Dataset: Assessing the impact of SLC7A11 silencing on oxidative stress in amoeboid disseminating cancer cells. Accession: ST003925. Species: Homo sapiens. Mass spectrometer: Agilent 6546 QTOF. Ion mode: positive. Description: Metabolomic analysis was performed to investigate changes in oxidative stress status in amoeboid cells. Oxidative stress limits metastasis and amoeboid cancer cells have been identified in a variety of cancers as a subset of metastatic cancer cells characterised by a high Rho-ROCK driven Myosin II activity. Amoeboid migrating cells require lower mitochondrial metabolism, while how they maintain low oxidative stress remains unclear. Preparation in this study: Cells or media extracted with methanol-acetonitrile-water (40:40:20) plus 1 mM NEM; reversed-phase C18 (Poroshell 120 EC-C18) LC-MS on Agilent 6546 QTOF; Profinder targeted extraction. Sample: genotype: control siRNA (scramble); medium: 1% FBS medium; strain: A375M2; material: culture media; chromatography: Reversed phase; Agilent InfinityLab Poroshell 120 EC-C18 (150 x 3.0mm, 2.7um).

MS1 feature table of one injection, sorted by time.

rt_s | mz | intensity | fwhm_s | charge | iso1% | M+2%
578 | 550.845 | 1.3e4 | 6 | 2 | 63 | -
578 | 383.088 | 9.4e3 | 9 | - | - | -
578 | 974.901 | 9.3e3 | 7 | - | - | -
578 | 170.116 | 8.9e3 | 8 | - | - | -
578 | 812.084 | 8.8e3 | 6 | 3 | 141 | -
578 | 793.006 | 7.4e3 | 6 | - | - | -
578 | 561.609 | 6.7e3 | 13 | 3 | 121 | -
578 | 1319.319 | 6.6e3 | 15 | - | - | -
578 | 561.723 | 6.3e3 | 13 | 3 | 161 | -
579 | 580.162 | 2.5e4 | 10 | 1 | 37 | -
579 | 243.168 | 2.0e4 | 10 | 1 | 20 | -
579 | 974.503 | 1.6e4 | 6 | - | - | -
579 | 289.173 | 1.5e4 | 11 | - | - | -
579 | 696.361 | 1.2e4 | 8 | - | - | -
579 | 329.078 | 1.0e4 | 12 | - | - | -
579 | 696.501 | 7.3e3 | 6 | - | - | -
579 | 699.644 | 7.1e3 | 6 | - | - | -
579 | 583.454 | 6.7e3 | 8 | - | - | -
579 | 815.916 | 6.5e3 | 5 | - | - | -
579 | 147.090 | 6.4e3 | 5 | - | - | -
579 | 1298.324 | 6.3e3 | 18 | 1 | 73 | -
579 | 997.318 | 6.2e3 | 17 | 1 | 63 | -
580 | 584.297 | 4.5e4 | 5 | - | - | -
580 | 1335.271 | 3.2e4 | 19 | 1 | 47 | -
580 | 266.136 | 1.8e4 | 5 | - | - | -
580 | 571.339 | 1.5e4 | 6 | - | - | -
580 | 593.174 | 1.3e4 | 8 | 1 | 28 | -
580 | 277.067 | 1.3e4 | 11 | 2 | 31 | -
580 | 419.129 | 1.0e4 | 6 | - | - | -
580 | 451.210 | 9.3e3 | 7 | - | - | -
580 | 598.137 | 8.8e3 | 9 | - | - | -
580 | 812.592 | 7.2e3 | 5 | - | - | -
580 | 1284.398 | 6.1e3 | 4 | - | - | -
581 | 311.064 | 1.5e4 | 7 | - | - | -
581 | 1150.576 | 1.5e4 | 5 | 2 | 81 | -
581 | 1319.301 | 1.2e4 | 20 | 1 | 57 | -
581 | 1165.324 | 1.1e4 | 9 | 1 | 54 | -
581 | 441.093 | 1.0e4 | 10 | - | - | -
581 | 761.108 | 9.9e3 | 20 | - | - | -
581 | 723.231 | 9.5e3 | 16 | - | - | -
